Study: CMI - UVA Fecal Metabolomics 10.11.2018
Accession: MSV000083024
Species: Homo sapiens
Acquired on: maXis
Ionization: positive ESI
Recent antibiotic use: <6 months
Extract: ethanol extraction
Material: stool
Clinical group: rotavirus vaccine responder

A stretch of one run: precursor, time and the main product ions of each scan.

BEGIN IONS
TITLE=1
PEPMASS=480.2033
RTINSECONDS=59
93.066 4
112.955 6
120.080 100
121.084 6
123.011 4
130.051 5
130.966 8
149.059 13
150.064 4
153.040 4
166.086 87
167.089 12
168.088 9
169.018 5
177.044 7
180.982 3
202.954 3
205.039 9
218.160 5
223.062 8
224.052 5
273.055 4
314.058 5
316.073 4
317.097 10
318.100 6
318.372 4
328.749 4
334.093 4
335.102 18
337.103 5
341.067 4
352.095 5
358.989 4
367.176 4
389.118 4
END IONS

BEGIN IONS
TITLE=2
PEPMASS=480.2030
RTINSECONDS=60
112.954 6
119.072 4
120.080 92
121.084 13
133.003 4
149.063 10
150.061 5
157.007 4
166.088 100
167.091 7
172.956 6
182.999 4
187.025 7
201.011 10
205.044 4
223.006 4
223.040 5
242.033 8
246.061 4
250.123 4
253.080 5
259.050 5
261.038 5
270.084 5
277.142 4
279.038 5
294.973 3
301.059 4
301.086 6
308.951 4
309.022 4
316.079 4
317.093 15
327.045 3
335.106 28
353.112 5
END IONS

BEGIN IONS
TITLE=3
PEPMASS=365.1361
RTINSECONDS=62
90.054 11
95.049 12
105.932 12
110.070 26
111.047 17
120.081 20
138.023 19
151.029 11
159.003 12
166.082 12
167.032 16
188.071 21
198.114 11
200.125 11
202.020 12
203.142 14
217.160 21
229.105 15
229.153 11
230.084 11
235.050 16
257.047 12
260.021 13
271.112 14
276.123 11
281.149 20
301.069 11
311.159 23
315.087 16
329.171 29
331.026 11
331.067 11
345.167 15
347.185 18
348.144 11
365.137 100
END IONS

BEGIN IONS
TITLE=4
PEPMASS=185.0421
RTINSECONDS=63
81.037 8
82.977 10
84.958 100
87.091 12
97.107 17
98.972 19
100.945 17
102.959 10
105.936 8
106.901 12
108.051 12
111.969 10
112.965 9
114.933 13
114.959 31
117.977 8
123.041 16
124.079 12
125.053 9
126.016 8
126.095 12
126.972 27
131.973 9
134.961 11
139.079 9
142.962 31
143.997 37
145.945 9
148.963 13
157.957 11
160.972 18
161.971 18
162.001 20
163.028 12
181.002 13
181.045 11
END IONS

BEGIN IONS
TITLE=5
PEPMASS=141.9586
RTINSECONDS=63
81.018 12
83.085 13
84.958 100
85.027 18
85.062 15
97.967 17
100.075 12
101.069 7
102.970 13
113.965 9
116.003 16
123.070 13
124.992 12
125.987 12
131.974 17
139.980 5
END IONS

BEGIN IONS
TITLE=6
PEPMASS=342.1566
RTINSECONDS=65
84.967 2
85.091 3
105.033 19
106.033 3
118.068 3
120.081 100
121.084 7
123.047 3
129.095 2
131.050 4
149.063 2
150.999 3
163.073 26
164.075 5
166.088 56
167.090 17
176.100 3
197.010 4
199.169 3
201.009 3
208.091 3
252.039 3
252.957 2
268.217 3
293.112 2
334.871 2
END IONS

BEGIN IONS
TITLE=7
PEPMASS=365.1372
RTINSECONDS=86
86.096 15
95.048 7
131.000 6
140.101 7
149.020 9
156.885 7
157.019 5
159.115 6
168.065 8
170.112 8
172.935 6
183.114 8
187.083 8
195.157 8
201.074 5
202.038 8
203.138 5
205.044 7
212.130 7
220.084 8
220.147 8
230.139 11
244.128 8
258.969 6
259.126 12
273.028 6
293.133 11
296.031 8
305.239 7
311.161 8
312.164 8
329.166 21
337.154 7
345.163 7
348.185 7
365.137 100
END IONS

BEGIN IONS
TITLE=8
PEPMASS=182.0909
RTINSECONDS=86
84.960 69
88.930 9
90.948 26
97.969 24
99.004 12
99.943 10
112.077 9
112.955 23
113.962 7
115.980 11
116.930 12
118.943 9
121.030 12
122.057 10
124.994 8
125.093 8
126.059 16
126.935 9
127.960 11
130.968 9
136.083 10
138.063 10
139.964 10
140.959 8
141.960 95
142.967 10
144.083 10
145.010 11
148.981 12
159.970 100
160.971 19
161.012 17
162.937 10
163.052 16
165.100 13
182.090 41
END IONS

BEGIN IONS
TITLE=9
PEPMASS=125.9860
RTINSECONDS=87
78.005 5
80.994 6
81.033 6
84.930 6
84.960 100
88.933 4
89.939 6
93.982 8
95.017 5
97.008 6
97.028 7
99.002 8
102.972 19
104.017 6
106.940 14
109.027 8
110.028 7
110.972 3
114.026 6
END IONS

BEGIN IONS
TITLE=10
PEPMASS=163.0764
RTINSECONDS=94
76.951 8
84.959 96
94.992 8
98.973 6
100.967 6
102.964 12
103.038 3
103.937 6
105.034 100
106.037 7
114.959 5
117.054 4
117.955 7
118.943 12
120.979 7
132.956 3
136.952 8
143.996 7
145.014 12
145.955 7
145.995 9
150.969 4
152.038 6
153.000 6
163.080 69
END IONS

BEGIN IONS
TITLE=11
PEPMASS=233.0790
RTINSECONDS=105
84.960 52
98.089 7
98.987 8
100.992 8
105.938 7
112.085 10
113.005 8
116.106 11
125.986 12
130.959 6
133.034 7
144.958 7
151.114 10
161.006 8
162.969 14
163.028 12
166.961 6
169.132 8
173.959 7
174.996 10
179.001 8
179.109 5
180.999 10
181.029 10
185.996 6
187.096 7
189.123 7
194.977 7
195.126 9
197.043 5
204.052 7
205.039 9
217.113 9
219.028 4
220.012 8
233.080 100
END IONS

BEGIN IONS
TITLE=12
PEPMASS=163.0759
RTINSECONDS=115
77.038 15
79.021 11
84.959 89
88.949 7
90.947 8
95.050 8
96.941 8
100.993 11
102.968 8
105.006 6
105.033 100
106.034 19
114.956 6
120.980 7
121.048 9
122.970 4
127.073 5
127.973 7
132.003 8
135.047 11
150.973 6
163.078 81
END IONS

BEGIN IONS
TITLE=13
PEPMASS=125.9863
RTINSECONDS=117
83.050 4
84.934 11
84.959 100
85.985 6
88.024 9
88.923 4
102.971 12
109.038 11
109.098 7
110.026 6
120.982 4
END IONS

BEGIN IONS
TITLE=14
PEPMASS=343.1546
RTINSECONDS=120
77.040 11
85.026 6
86.096 10
86.950 3
86.976 5
88.965 5
105.034 98
106.037 11
122.977 4
127.049 5
134.929 5
144.962 5
153.931 7
157.074 6
163.050 5
163.077 100
164.084 18
179.011 7
182.081 6
197.007 4
198.984 5
209.090 5
229.885 5
232.005 4
243.021 7
249.049 3
260.078 6
267.050 5
272.952 4
274.986 4
281.137 5
282.958 4
303.287 7
313.056 6
END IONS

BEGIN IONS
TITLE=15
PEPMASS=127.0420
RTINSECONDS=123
80.991 7
82.064 24
84.959 100
84.981 3
85.027 10
85.962 10
86.058 5
88.024 9
89.940 7
94.074 3
96.038 12
97.995 7
99.001 6
102.969 14
104.031 7
109.032 23
109.107 2
109.992 10
110.022 6
110.977 7
115.028 9
116.003 8
120.979 6
127.043 68
END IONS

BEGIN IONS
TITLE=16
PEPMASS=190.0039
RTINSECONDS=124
83.086 11
84.961 100
85.066 6
88.953 8
95.088 11
97.097 7
102.970 10
105.035 11
111.080 8
112.026 14
117.152 4
117.964 4
119.076 6
120.082 7
121.944 8
125.990 8
130.085 8
131.003 10
132.007 9
138.994 7
143.996 9
144.964 15
146.925 4
151.022 12
153.160 5
155.108 9
160.954 4
161.015 18
162.970 6
163.033 8
165.958 8
165.992 11
166.954 3
172.177 4
183.179 12
END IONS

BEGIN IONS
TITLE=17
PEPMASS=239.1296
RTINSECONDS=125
89.062 11
91.051 8
93.070 8
100.932 6
105.034 97
118.942 12
120.959 9
122.063 7
128.955 7
129.104 7
133.949 7
135.110 6
146.094 9
149.008 6
152.928 9
153.052 6
153.096 8
160.988 11
163.042 8
163.076 100
164.079 11
164.108 11
168.928 6
170.964 7
174.095 9
177.982 5
188.974 7
192.086 7
193.011 5
198.966 8
204.021 8
207.019 8
214.919 7
215.008 6
222.938 6
229.024 6
END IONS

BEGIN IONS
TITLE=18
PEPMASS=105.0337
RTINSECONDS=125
77.039 52
79.448 5
88.021 18
105.032 100
END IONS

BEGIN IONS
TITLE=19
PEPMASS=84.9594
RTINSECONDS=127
84.044 15
84.960 100
END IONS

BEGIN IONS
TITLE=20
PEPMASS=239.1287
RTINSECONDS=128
84.963 20
86.097 13
105.035 68
106.038 10
107.088 14
113.969 7
117.091 17
128.043 11
138.078 13
139.080 11
152.939 10
163.044 11
163.076 100
164.081 30
175.122 23
197.014 16
197.130 5
199.933 13
212.985 10
216.920 13
END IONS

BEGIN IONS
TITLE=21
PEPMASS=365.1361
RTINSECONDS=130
80.049 5
82.065 5
84.046 6
85.039 5
116.066 5
116.961 6
118.085 10
120.065 5
126.052 7
129.097 5
143.035 6
157.995 5
160.011 6
163.077 10
165.086 5
170.080 11
190.875 5
199.007 4
233.082 12
234.879 5
235.143 5
241.080 5
258.131 6
264.934 5
268.307 4
276.015 4
281.148 6
283.108 7
301.170 8
310.939 7
311.166 7
317.122 5
324.697 5
348.810 5
353.895 5
365.139 100
END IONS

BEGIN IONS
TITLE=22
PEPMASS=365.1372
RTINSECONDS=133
86.949 6
115.032 10
121.925 8
122.062 10
124.077 6
126.058 9
132.886 6
132.969 6
135.068 5
138.052 7
139.001 7
145.013 6
156.977 12
184.936 8
194.943 11
200.038 7
251.073 6
258.944 7
259.015 6
265.158 7
270.947 6
276.072 7
281.102 5
281.150 7
283.165 7
285.063 7
293.163 7
311.164 5
329.177 18
330.174 7
337.206 14
357.237 4
363.194 7
365.139 100
END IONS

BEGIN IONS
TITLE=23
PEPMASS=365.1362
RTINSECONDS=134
122.052 6
123.104 11
151.095 10
155.084 11
163.040 8
163.072 10
165.013 10
170.059 14
172.933 12
174.899 6
188.090 10
203.074 4
218.110 15
220.961 13
233.081 7
235.146 7
251.048 9
263.132 10
265.159 11
266.957 9
275.006 12
281.154 16
282.144 9
289.002 7
293.071 7
305.078 12
311.148 11
322.090 12
329.173 7
331.030 11
331.112 10
336.103 7
348.933 9
365.141 100
END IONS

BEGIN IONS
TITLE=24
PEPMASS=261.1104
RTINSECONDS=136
84.080 9
84.959 7
86.096 10
87.029 8
88.040 8
95.086 5
101.060 12
105.034 7
114.060 7
114.987 10
143.035 7
160.047 8
161.008 8
164.980 6
165.004 8
176.990 9
177.918 5
178.969 10
185.984 8
194.993 9
209.100 7
212.053 4
233.039 11
242.135 14
243.153 8
244.022 7
245.030 6
261.112 100
END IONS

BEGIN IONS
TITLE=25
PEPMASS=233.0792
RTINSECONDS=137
82.065 11
84.082 7
84.960 62
85.103 13
100.967 8
100.990 10
102.972 11
118.979 8
125.989 19
131.872 9
131.971 10
139.077 17
143.997 21
144.955 10
147.056 7
151.078 7
162.969 15
164.973 9
165.001 16
174.958 5
188.988 8
192.965 14
195.054 5
201.089 7
206.088 10
215.057 8
215.130 10
216.054 6
231.150 6
233.082 100
END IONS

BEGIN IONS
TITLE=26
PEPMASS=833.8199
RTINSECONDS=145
82.956 3
98.059 2
114.057 2
126.056 39
127.053 7
138.054 34
144.065 12
145.067 2
168.067 15
186.076 16
204.088 100
205.090 10
206.096 3
259.064 2
307.073 2
321.961 3
366.146 14
368.134 2
384.118 3
388.972 3
394.076 2
442.900 2
470.259 2
559.759 2
569.222 7
570.222 2
587.221 5
683.332 3
731.273 4
732.283 3
END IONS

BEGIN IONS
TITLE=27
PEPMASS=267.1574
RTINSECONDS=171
91.056 3
96.084 3
97.065 5
98.020 2
105.070 5
107.022 2
110.975 4
117.071 4
119.053 3
120.082 4
121.066 9
121.094 2
123.082 7
125.072 2
127.112 2
130.028 6
143.081 4
145.085 3
151.039 9
151.084 3
164.052 3
164.105 4
167.116 3
169.098 3
170.075 5
187.055 3
195.028 4
195.080 3
202.124 3
208.105 2
209.069 3
210.025 3
249.105 6
250.172 3
265.152 2
267.157 100
END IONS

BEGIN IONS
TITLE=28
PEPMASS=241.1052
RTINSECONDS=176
79.053 10
81.033 11
85.027 15
85.065 10
96.092 10
98.060 19
101.061 14
103.035 13
105.034 10
117.072 19
119.085 11
121.106 12
122.065 12
123.080 24
128.103 12
129.053 10
131.086 15
135.078 15
143.085 15
147.082 11
147.113 14
152.109 12
160.060 10
162.111 16
164.081 19
165.091 16
167.082 13
172.077 10
179.105 13
183.106 14
193.017 11
199.128 10
207.136 12
223.134 27
225.114 18
241.104 100
END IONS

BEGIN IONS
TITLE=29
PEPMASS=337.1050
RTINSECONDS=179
86.096 6
93.072 4
96.065 7
102.088 4
109.026 4
124.081 3
127.038 4
132.097 4
163.078 4
165.049 4
167.072 5
177.136 4
179.073 3
181.049 3
187.005 4
191.161 4
213.057 3
230.104 3
245.123 4
255.105 3
261.040 7
265.156 4
280.127 3
283.152 5
284.171 4
289.152 4
291.183 5
302.171 3
317.232 3
321.216 14
327.178 3
335.109 3
335.166 6
335.187 8
335.231 6
337.105 100
END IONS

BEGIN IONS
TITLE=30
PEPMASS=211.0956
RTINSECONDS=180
77.040 4
83.045 8
86.080 4
87.045 11
95.050 6
98.058 4
98.974 4
105.033 45
107.083 4
109.068 5
109.103 8
124.120 8
125.093 6
126.055 4
127.090 4
135.175 4
137.057 4
137.098 8
139.003 4
147.082 4
147.116 4
149.060 100
150.063 13
153.053 4
153.095 9
164.072 7
166.091 7
167.071 11
168.135 6
174.107 4
176.996 5
193.123 7
194.085 17
195.087 6
200.073 5
208.939 5
END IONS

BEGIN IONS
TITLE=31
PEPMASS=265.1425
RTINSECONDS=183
91.054 15
93.070 18
99.070 14
104.089 9
115.056 13
119.012 9
121.066 8
128.066 14
129.068 15
145.107 13
147.983 9
148.109 13
158.100 9
161.102 9
163.076 12
168.091 9
171.119 9
173.054 9
176.107 14
187.077 8
196.101 8
199.085 10
205.247 11
221.135 10
222.190 16
224.992 8
231.143 10
233.058 9
243.057 9
246.101 13
247.136 14
247.180 16
248.165 12
249.113 13
249.160 14
265.143 100
END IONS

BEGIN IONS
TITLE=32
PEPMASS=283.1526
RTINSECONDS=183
81.068 27
82.076 8
83.047 9
86.096 11
91.059 9
94.058 10
113.960 9
115.084 8
116.074 8
120.079 15
121.083 9
125.096 14
135.066 8
147.080 10
152.049 10
154.035 8
154.076 10
155.100 7
159.112 8
162.030 8
178.105 8
179.146 8
187.074 8
207.129 10
213.074 8
221.087 13
223.146 8
229.122 8
235.181 10
246.155 10
247.065 10
247.140 9
249.120 8
264.163 8
281.179 10
283.153 100
END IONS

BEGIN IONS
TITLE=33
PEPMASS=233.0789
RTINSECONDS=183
81.068 4
82.027 3
86.095 4
105.031 9
106.040 3
107.085 10
109.045 4
122.058 3
126.094 3
130.071 4
131.004 3
132.126 4
137.093 4
144.001 5
147.084 4
147.117 4
153.085 4
159.079 6
162.061 4
170.060 3
171.119 4
175.070 4
177.165 6
178.093 4
186.053 3
186.131 3
186.192 4
191.084 4
196.077 4
197.024 4
208.971 4
210.073 4
216.196 4
218.074 4
220.084 6
233.080 100
END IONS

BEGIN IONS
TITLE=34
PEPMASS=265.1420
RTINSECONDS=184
79.055 6
98.065 5
99.046 4
107.084 4
129.066 6
132.047 7
136.920 5
139.002 5
141.092 7
143.078 4
145.011 4
146.072 5
147.117 5
149.092 9
150.094 5
157.060 4
166.124 6
190.118 4
190.965 4
193.105 4
194.079 5
195.093 4
197.013 7
203.112 4
208.059 4
211.063 4
215.022 5
218.034 4
221.103 4
232.067 6
235.170 6
241.095 4
242.111 4
248.140 8
263.169 5
265.142 100
END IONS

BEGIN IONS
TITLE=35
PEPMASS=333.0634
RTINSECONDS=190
85.028 19
86.032 3
105.033 21
105.071 4
107.052 4
130.066 9
133.103 3
144.102 8
145.066 4
146.058 10
149.060 92
150.061 10
165.069 4
170.069 4
172.057 4
173.133 3
176.070 4
177.076 3
191.098 3
193.103 5
196.073 4
210.069 3
229.148 3
248.132 4
256.098 4
256.760 3
258.102 3
259.109 5
273.172 4
278.217 3
280.194 3
283.191 3
297.193 4
310.242 5
313.111 3
333.065 100
END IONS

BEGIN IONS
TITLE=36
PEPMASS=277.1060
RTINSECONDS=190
85.101 6
87.042 4
93.069 5
95.085 4
119.082 4
126.092 4
129.064 4
132.080 4
151.034 5
151.113 4
157.099 4
165.997 4
169.104 4
179.111 4
197.017 10
204.029 4
205.105 4
209.100 4
213.125 4
216.150 7
217.074 4
219.096 6
222.096 4
223.119 11
227.072 4
229.031 4
232.002 4
232.156 5
232.995 4
233.157 6
234.051 5
239.065 5
239.170 4
242.115 4
261.178 5
277.106 100
END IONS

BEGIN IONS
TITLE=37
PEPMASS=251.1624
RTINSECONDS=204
84.081 6
93.069 14
94.064 12
95.045 6
107.087 7
108.083 8
123.083 8
124.075 6
133.099 7
137.097 6
144.962 7
148.122 8
150.101 6
151.078 7
152.043 6
153.023 7
154.111 8
155.110 6
167.023 6
169.088 9
184.090 9
191.059 7
204.083 7
206.019 6
206.116 7
207.150 8
209.158 10
210.121 6
215.104 10
217.134 7
230.139 7
232.128 9
234.112 8
234.143 6
241.121 8
251.163 100
END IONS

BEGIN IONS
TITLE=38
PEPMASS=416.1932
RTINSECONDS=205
89.059 16
99.042 3
105.034 19
122.107 3
133.100 3
139.081 4
149.060 100
150.064 11
157.081 3
171.108 5
177.094 3
189.078 13
193.084 9
197.079 3
200.076 8
211.100 3
213.108 4
217.085 8
227.126 10
231.125 3
233.107 14
239.182 3
240.108 3
245.139 7
247.115 3
252.090 3
259.097 4
286.136 13
293.099 8
299.173 3
340.169 3
383.208 4
400.304 4
401.221 4
414.150 4
414.248 8
END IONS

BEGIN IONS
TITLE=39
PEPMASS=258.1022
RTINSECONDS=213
77.040 5
83.086 3
105.033 100
106.036 20
107.039 3
112.990 3
117.004 5
117.092 23
118.093 5
123.043 3
124.049 3
133.017 3
145.069 11
147.983 3
154.076 13
157.054 3
160.992 27
163.076 86
164.080 81
165.086 9
165.990 4
166.060 10
179.001 42
180.006 3
184.004 3
189.042 6
191.061 6
197.013 39
197.083 29
198.016 4
206.088 21
209.068 8
215.024 25
239.122 4
240.130 7
258.105 16
END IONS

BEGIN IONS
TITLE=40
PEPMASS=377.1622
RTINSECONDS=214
105.033 6
160.991 13
179.002 12
180.008 2
191.061 2
197.013 16
197.084 9
206.088 5
209.066 3
215.023 11
258.102 100
259.107 3
277.077 3
295.087 5
313.098 3
END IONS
